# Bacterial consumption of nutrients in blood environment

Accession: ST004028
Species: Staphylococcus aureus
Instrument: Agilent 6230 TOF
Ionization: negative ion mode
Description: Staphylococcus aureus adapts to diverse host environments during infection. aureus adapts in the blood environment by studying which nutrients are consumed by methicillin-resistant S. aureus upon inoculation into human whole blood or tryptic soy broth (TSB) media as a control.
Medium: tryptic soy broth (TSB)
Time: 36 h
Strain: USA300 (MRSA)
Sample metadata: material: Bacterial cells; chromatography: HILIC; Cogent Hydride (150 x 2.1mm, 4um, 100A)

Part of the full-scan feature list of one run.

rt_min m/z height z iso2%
1.58 275.087 3.2e5 - -
1.58 373.023 2.3e5 - -
1.58 295.051 1.6e5 - -
1.58 584.257 1.4e5 - -
1.58 228.105 9.3e4 - -
1.58 197.013 8.9e4 - -
1.58 405.150 7.4e4 - -
1.58 484.109 6.9e4 - -
1.58 136.989 6.3e4 - -
1.58 441.201 5.9e4 - -
1.58 536.207 5.9e4 - -
1.58 431.175 5.8e4 - -
1.58 163.059 5.8e4 - -
1.59 325.080 1.3e6 1 -
1.59 263.079 1.2e6 1 36
1.59 341.047 1.2e6 1 11
1.59 135.029 7.0e5 - -
1.59 146.045 4.9e5 1 -
1.59 499.204 3.8e5 1 -
1.59 374.155 1.8e5 - -
1.59 468.141 1.6e5 - -
1.59 440.118 1.1e5 - -
1.59 427.182 9.1e4 - -
1.59 362.146 8.8e4 - -
1.59 424.146 8.5e4 - -
1.59 365.103 6.9e4 - -
1.61 237.984 6.3e5 - -
1.61 597.180 3.5e5 1 -
1.61 135.970 3.1e5 - -
1.61 525.161 2.5e5 1 9
1.61 149.044 2.4e5 1 -
1.61 244.022 2.2e5 - -
1.61 419.067 2.2e5 1 7
1.61 182.021 2.0e5 - -
1.61 454.122 1.9e5 - -
1.61 391.067 9.4e4 - -
1.61 463.160 8.9e4 1 43
1.61 522.192 8.1e4 - -
1.61 213.007 7.7e4 - -
1.61 353.056 7.4e4 - -
1.61 184.018 7.2e4 - -
1.63 307.006 7.7e5 1 -
1.63 426.102 3.6e5 - -
1.63 410.132 1.8e5 1 -
1.63 348.132 1.7e5 - -
1.63 541.150 1.2e5 - -
1.63 247.023 1.0e5 - -
1.63 423.058 7.8e4 - -
1.63 321.018 7.1e4 - -
1.63 350.128 6.5e4 - -
1.63 428.095 5.7e4 - -
1.64 322.974 3.6e5 1 12
1.64 210.913 2.7e5 - -
1.64 317.014 9.6e4 - -
1.64 210.956 9.5e4 - -
1.66 132.945 6.0e5 - -
1.66 194.945 5.8e5 - -
1.66 96.969 5.3e5 - -
1.66 292.922 3.7e5 - -
1.66 557.132 3.0e5 1 12
1.66 134.939 2.5e5 - -
1.66 301.042 1.1e5 - -
1.66 261.064 8.8e4 - -
1.66 203.066 8.3e4 - -
1.68 453.031 9.8e4 - -
1.68 142.974 8.3e4 - -
1.68 263.015 7.4e4 - -
1.68 357.007 7.3e4 - -
1.68 439.017 7.0e4 - -
1.69 355.054 6.5e5 1 -
1.69 341.039 4.1e5 1 -
1.69 371.023 1.4e5 1 -
1.69 453.097 9.7e4 - -
1.69 459.155 7.3e4 - -
1.69 467.115 7.0e4 - -
1.69 440.139 6.4e4 - -
1.69 412.088 6.3e4 - -
1.69 456.112 5.4e4 - -
1.71 134.891 7.3e5 1 37
1.71 292.998 1.2e5 - -
1.71 277.033 1.1e5 - -
1.71 477.209 8.5e4 - -
1.71 686.175 7.0e4 - -
1.71 484.099 6.6e4 - -
1.71 331.030 6.3e4 - -
1.71 396.114 5.6e4 - -
1.73 501.147 2.7e5 1 -
1.73 487.131 1.5e5 1 -
1.73 515.162 1.1e5 1 -
1.73 313.019 1.1e5 - -
1.73 379.028 9.7e4 - -
1.73 463.194 6.5e4 1 -
1.73 442.098 6.5e4 - -
1.73 315.056 6.1e4 - -
1.74 257.077 9.8e5 - -
1.74 61.988 3.0e5 - -
1.74 413.060 2.6e5 - -
1.74 427.076 2.6e5 - -
1.74 297.054 1.5e5 - -
1.74 378.143 1.5e5 - -
